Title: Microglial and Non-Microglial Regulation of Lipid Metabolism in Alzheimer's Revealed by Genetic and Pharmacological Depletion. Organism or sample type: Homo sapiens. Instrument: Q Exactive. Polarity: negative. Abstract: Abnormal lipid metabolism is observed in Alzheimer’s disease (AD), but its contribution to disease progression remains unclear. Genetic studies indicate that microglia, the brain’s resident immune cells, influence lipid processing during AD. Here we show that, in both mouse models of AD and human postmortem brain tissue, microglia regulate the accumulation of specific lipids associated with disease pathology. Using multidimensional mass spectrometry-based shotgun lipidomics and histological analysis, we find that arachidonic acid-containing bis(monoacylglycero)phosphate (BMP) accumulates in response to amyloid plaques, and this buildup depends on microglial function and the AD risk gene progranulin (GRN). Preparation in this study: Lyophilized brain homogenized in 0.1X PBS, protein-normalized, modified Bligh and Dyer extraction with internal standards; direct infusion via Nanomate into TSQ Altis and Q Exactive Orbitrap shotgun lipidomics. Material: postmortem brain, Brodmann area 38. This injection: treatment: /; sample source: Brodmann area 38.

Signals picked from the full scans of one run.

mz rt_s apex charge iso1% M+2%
698.463 36 7.9e4 - - -
665.183 36 7.0e4 - - -
756.510 36 6.3e4 - - -
779.537 36 4.4e4 - - -
742.933 36 7.8e4 - - -
943.797 36 6.1e4 - - -
759.471 36 5.5e4 - - -
766.564 37 6.5e4 - - -
795.565 40 1.3e5 - - -
572.476 40 1.2e5 - - -
916.492 40 1.1e5 - - -
834.779 40 8.5e4 - - -
744.549 40 8.0e4 - - -
821.546 40 7.9e4 - - -
790.495 40 7.0e4 - - -
696.599 40 6.2e4 - - -
563.499 40 6.0e4 - - -
754.532 40 5.9e4 - - -
943.797 40 5.6e4 - - -
874.646 40 5.3e4 - - -
643.549 40 5.0e4 - - -
723.490 40 4.3e4 - - -
779.571 41 1.2e5 - - -
788.574 41 1.2e5 - - -
834.262 41 7.6e4 - - -
863.649 41 7.6e4 - - -
616.357 41 7.5e4 - - -
854.489 41 7.4e4 - - -
824.570 41 7.3e4 - - -
917.530 41 5.9e4 - - -
772.981 41 5.3e4 - - -
888.659 41 5.2e4 - - -
834.611 41 4.6e4 - - -
564.274 41 4.4e4 - - -
688.476 41 1.2e5 - - -
749.522 41 1.1e5 - - -
818.498 41 9.1e4 - - -
724.444 41 8.3e4 - - -
830.584 41 7.5e4 - - -
557.315 42 5.9e4 - - -
779.536 42 3.3e4 - - -
743.481 42 9.1e4 - - -
611.498 42 4.3e4 - - -
710.463 43 1.3e5 - - -
762.996 43 1.2e5 - - -
607.380 43 1.1e5 - - -
868.592 43 1.1e5 - - -
922.648 43 8.4e4 - - -
799.532 43 6.9e4 - - -
658.438 43 5.7e4 - - -
835.169 43 4.7e4 - - -
729.009 43 2.7e4 - - -
730.495 43 8.0e4 - - -
582.373 43 5.8e4 - - -
898.646 43 5.2e4 - - -
879.493 43 4.8e4 - - -
723.490 43 4.5e4 - - -
803.513 43 4.3e4 - - -
558.278 43 4.0e4 - - -
731.989 44 5.5e4 - - -
804.530 45 5.1e4 - - -
700.981 45 4.9e4 - - -
778.534 46 7.4e4 - - -
842.925 46 6.1e4 - - -
792.929 46 5.2e4 - - -
678.902 46 2.9e4 - - -
788.499 47 8.8e4 - - -
719.989 47 2.8e4 - - -
795.528 48 5.1e4 - - -
773.545 48 3.5e4 - - -
614.752 48 1.1e5 2 75 -
759.494 48 8.1e4 - - -
596.466 48 6.4e4 - - -
835.783 48 4.8e4 - - -
617.365 49 1.4e5 - - -
764.516 49 1.3e5 - - -
918.826 49 1.1e5 - - -
698.966 49 1.1e5 - - -
803.535 49 9.8e4 - - -
974.822 49 9.7e4 - - -
772.479 49 9.3e4 - - -
743.480 49 8.8e4 - - -
827.556 49 8.7e4 - - -
771.529 49 8.5e4 - - -
759.472 49 8.4e4 2 87 -
583.467 49 8.2e4 - - -
828.569 49 7.7e4 - - -
943.795 49 7.6e4 - - -
616.859 49 7.0e4 - - -
563.499 49 6.9e4 - - -
724.444 49 6.3e4 - - -
564.274 49 6.3e4 - - -
692.937 49 6.2e4 - - -
558.309 49 5.9e4 - - -
773.989 49 5.7e4 - - -
860.584 49 5.7e4 - - -
797.510 49 5.6e4 - - -
724.426 49 5.5e4 - - -
766.509 49 1.0e5 - - -
843.530 49 8.9e4 - - -
892.922 49 8.6e4 - - -
862.600 49 8.4e4 - - -
592.943 49 7.3e4 - - -
760.538 49 7.2e4 - - -
602.514 49 6.6e4 - - -
890.576 49 5.6e4 - - -
788.575 50 1.3e5 - - -
764.003 50 9.4e4 - - -
903.598 50 7.1e4 - - -
783.494 50 7.1e4 - - -
926.925 50 6.9e4 - - -
817.528 50 6.6e4 - - -
665.198 50 5.8e4 - - -
833.874 50 5.3e4 - - -
906.514 50 7.4e4 - - -
839.589 50 6.5e4 - - -
618.373 51 1.3e5 2 64 -
581.366 51 1.1e5 - - -
902.540 51 9.3e4 - - -
741.009 51 8.0e4 - - -
979.555 52 1.2e5 - - -
580.358 52 9.5e4 - - -
793.551 52 9.4e4 - - -
861.633 52 7.1e4 - - -
806.563 52 6.9e4 - - -
835.169 52 5.8e4 - - -
748.494 52 5.5e4 - - -
842.539 52 5.1e4 - - -
844.599 52 1.4e5 - - -
588.488 52 1.3e5 - - -
892.634 52 1.1e5 - - -
917.531 52 1.1e5 - - -
894.617 52 1.1e5 - - -
901.619 52 1.1e5 - - -
877.619 52 1.0e5 - - -
811.561 52 1.0e5 - - -
802.509 52 1.0e5 - - -
756.511 52 9.9e4 - - -
790.495 52 9.2e4 - - -
715.501 52 7.7e4 - - -
792.510 52 6.8e4 - - -
845.558 52 6.8e4 - - -
844.512 52 6.5e4 - - -
919.665 52 6.4e4 - - -
678.239 52 6.3e4 - - -
773.546 52 5.9e4 - - -
778.530 52 5.9e4 - - -
626.522 52 5.5e4 - - -
826.934 52 5.3e4 - - -
751.521 52 4.8e4 - - -
868.512 53 5.4e4 - - -
754.532 53 7.4e4 - - -
899.556 53 6.3e4 - - -
736.387 53 4.5e4 - - -
678.619 53 3.1e4 - - -
885.586 54 1.2e5 - - -
835.567 54 1.0e5 - - -
678.458 55 1.5e5 - - -
749.525 55 1.2e5 - - -
682.440 55 7.9e4 - - -
581.868 55 7.4e4 - - -
943.797 55 6.6e4 - - -
596.385 55 8.3e4 - - -
817.528 55 7.3e4 - - -
848.629 55 5.9e4 - - -
792.929 55 5.4e4 - - -
842.925 55 5.3e4 - - -
766.564 56 5.5e4 - - -
876.928 56 5.4e4 - - -
783.530 56 5.1e4 - - -
642.940 56 7.3e4 - - -
812.572 56 6.5e4 - - -
992.915 56 4.7e4 - - -
948.473 56 4.7e4 - - -
793.527 56 3.7e4 - - -
759.512 56 3.5e4 - - -
678.458 57 1.1e5 - - -
888.660 57 7.0e4 - - -
759.472 57 7.0e4 - - -
840.524 57 6.4e4 - - -
701.525 57 5.7e4 - - -
699.471 58 1.2e5 - - -
559.948 58 7.4e4 - - -
578.296 58 6.1e4 - - -
582.374 58 5.8e4 - - -
724.443 58 5.1e4 - - -
728.553 58 4.9e4 - - -
728.506 58 1.1e5 - - -
604.860 58 6.8e4 - - -
591.760 59 4.6e4 - - -
689.147 59 4.0e4 - - -
796.513 60 1.3e5 - - -
835.567 60 1.1e5 - - -
746.527 60 4.9e4 - - -
774.494 60 3.3e4 - - -
792.929 61 3.9e4 - - -
607.467 62 9.2e4 - - -
810.559 63 1.4e5 - - -
698.965 63 8.7e4 - - -
596.466 63 8.4e4 - - -
834.575 63 8.0e4 - - -
974.823 63 7.0e4 - - -
992.915 63 6.5e4 - - -
845.601 63 5.9e4 - - -
756.510 63 5.7e4 - - -
748.494 63 4.6e4 - - -
896.557 63 4.4e4 - - -
780.523 63 1.2e5 - - -
764.516 63 1.1e5 - - -
741.010 63 6.5e4 - - -
743.480 64 6.6e4 - - -
783.494 64 6.1e4 - - -
761.544 64 4.1e4 - - -
678.238 64 3.9e4 - - -
752.507 65 1.1e5 - - -
580.358 65 1.1e5 2 35 -
615.253 65 8.0e4 - - -
906.513 65 7.4e4 - - -
868.513 65 6.4e4 - - -
828.568 65 6.2e4 - - -
899.557 65 4.4e4 - - -
856.501 66 1.0e5 - - -
980.560 66 9.5e4 - - -
818.498 66 9.4e4 - - -
894.617 66 9.1e4 - - -
902.539 66 8.9e4 - - -
854.489 66 8.8e4 - - -
806.563 66 7.2e4 - - -
921.841 66 6.6e4 - - -
607.883 66 6.6e4 - - -
766.564 66 6.5e4 - - -
724.443 66 6.2e4 - - -
557.315 66 5.9e4 - - -
558.309 66 5.7e4 - - -
558.327 66 5.7e4 - - -
955.556 66 5.6e4 - - -
772.479 66 5.6e4 - - -
872.565 66 4.9e4 - - -
588.501 66 6.9e4 - - -
845.638 67 7.3e4 - - -
582.278 67 8.8e4 - - -
847.544 67 8.2e4 - - -
834.784 67 7.8e4 - - -
741.513 67 6.0e4 - - -
776.516 67 5.1e4 - - -
746.527 67 3.6e4 - - -
817.528 68 1.0e5 - - -
862.600 68 6.9e4 - - -
730.981 68 3.1e4 - - -
714.996 69 1.3e5 - - -
816.526 69 1.2e5 - - -
773.486 69 9.9e4 - - -
581.366 69 9.8e4 - - -
563.498 69 7.2e4 - - -
701.525 69 6.9e4 - - -
712.434 69 6.1e4 - - -
856.599 69 5.4e4 - - -
688.982 69 4.4e4 - - -
802.509 69 1.5e5 - - -
565.514 69 1.4e5 - - -
728.506 69 1.4e5 2 45 -
935.660 69 1.3e5 - - -
607.467 69 1.2e5 - - -
593.404 69 1.2e5 - - -
870.614 69 1.2e5 - - -
588.488 69 1.1e5 - - -
764.003 69 1.1e5 - - -
578.439 69 1.0e5 - - -
974.778 69 1.0e5 1 51 -
796.510 69 1.0e5 - - -
701.486 69 9.5e4 - - -
730.496 69 9.4e4 - - -
823.561 69 9.1e4 - - -
827.556 69 8.8e4 - - -
730.479 69 7.7e4 - - -
863.649 69 7.4e4 - - -
879.493 69 6.8e4 - - -
892.636 70 1.3e5 - - -
812.573 70 1.1e5 - - -
698.464 70 9.9e4 - - -
665.197 70 6.6e4 - - -
830.490 70 4.7e4 - - -
860.934 70 7.4e4 - - -
558.195 71 4.0e4 - - -
870.938 71 3.7e4 - - -
861.633 73 7.6e4 - - -
583.467 73 6.8e4 - - -
765.519 73 6.7e4 - - -
674.479 73 5.5e4 - - -
608.385 73 4.1e4 - - -
822.572 73 9.7e4 - - -
797.542 73 9.6e4 - - -
827.512 73 9.5e4 - - -
578.269 73 8.8e4 - - -
917.531 73 8.3e4 - - -
682.440 73 7.6e4 - - -
751.521 73 6.8e4 - - -
864.600 73 4.8e4 - - -
769.528 74 1.5e5 - - -
915.579 74 1.4e5 - - -
781.512 74 1.4e5 - - -
581.868 74 1.3e5 - - -
788.573 74 1.2e5 - - -
741.011 74 1.2e5 - - -
834.784 74 1.1e5 - - -
724.444 74 1.1e5 - - -
723.450 74 9.7e4 - - -
700.981 74 8.7e4 2 109 -
616.859 74 8.1e4 - - -
824.569 74 7.9e4 - - -
844.534 74 7.3e4 - - -
797.508 74 6.9e4 - - -
803.536 74 6.7e4 - - -
798.557 74 6.2e4 - - -
752.553 74 6.0e4 - - -
602.513 74 6.0e4 - - -
631.467 74 5.7e4 - - -
844.512 74 4.9e4 - - -
618.373 74 1.3e5 2 97 -
880.506 74 1.2e5 - - -
871.562 74 1.1e5 - - -
811.561 74 1.1e5 - - -
762.513 74 1.1e5 - - -
715.500 74 8.3e4 - - -
665.434 74 8.3e4 - - -
977.540 74 7.2e4 - - -
696.600 74 7.0e4 - - -
866.611 74 3.9e4 - - -
749.525 75 1.5e5 - - -
699.471 75 1.4e5 - - -
783.494 75 1.1e5 - - -
721.514 75 1.1e5 - - -
580.860 75 7.8e4 - - -
955.556 75 7.2e4 - - -
905.510 75 1.3e5 - - -
788.573 75 1.3e5 - - -
773.487 75 8.3e4 2 92 -
892.479 75 7.1e4 - - -
779.535 75 5.4e4 - - -
745.513 75 3.1e4 - - -
752.506 76 1.1e5 - - -
680.569 76 6.4e4 - - -
896.557 76 6.2e4 - - -
748.494 76 4.4e4 - - -
875.603 76 6.9e4 - - -
557.315 76 6.0e4 - - -
609.944 76 6.0e4 - - -
761.545 77 5.0e4 - - -
778.529 77 4.9e4 - - -
607.883 78 9.7e4 - - -
845.602 78 6.9e4 - - -
930.661 78 5.6e4 - - -
834.610 78 5.1e4 - - -
596.466 79 8.0e4 - - -
651.401 79 7.2e4 - - -
835.567 79 6.8e4 - - -
918.659 80 1.4e5 1 44 -
816.525 80 1.3e5 - - -
870.550 80 9.0e4 - - -
926.924 80 8.6e4 - - -
834.780 80 7.9e4 - - -
992.915 80 7.1e4 - - -
754.532 80 6.5e4 - - -
799.529 80 6.3e4 - - -
916.610 80 5.1e4 - - -
802.532 81 1.2e5 - - -
756.511 81 6.4e4 - - -
724.444 81 5.6e4 - - -
831.496 81 4.9e4 - - -
975.774 81 4.6e4 - - -
749.524 81 1.4e5 - - -
862.646 81 1.3e5 - - -
796.509 81 1.2e5 - - -
795.566 81 1.1e5 - - -
811.561 81 1.0e5 - - -
777.556 81 1.0e5 - - -
862.600 81 8.7e4 - - -
817.528 81 7.0e4 - - -
788.499 82 1.2e5 - - -
715.468 82 8.0e4 - - -
813.577 82 7.0e4 - - -
723.490 82 7.1e4 - - -
665.206 82 5.1e4 - - -
730.479 83 6.3e4 - - -
569.126 83 4.0e4 - - -
977.540 83 7.1e4 - - -
586.309 83 6.6e4 - - -
701.525 83 6.1e4 - - -
880.601 83 5.9e4 - - -
730.496 83 4.8e4 - - -
572.303 84 1.4e5 - - -
559.467 84 1.1e5 - - -
741.010 84 9.0e4 - - -
709.456 84 5.3e4 - - -
868.590 84 1.1e5 1 50 -
760.539 84 7.3e4 - - -
776.516 84 6.4e4 - - -
588.501 84 5.7e4 - - -
615.253 85 1.3e5 - - -
580.358 85 1.2e5 - - -
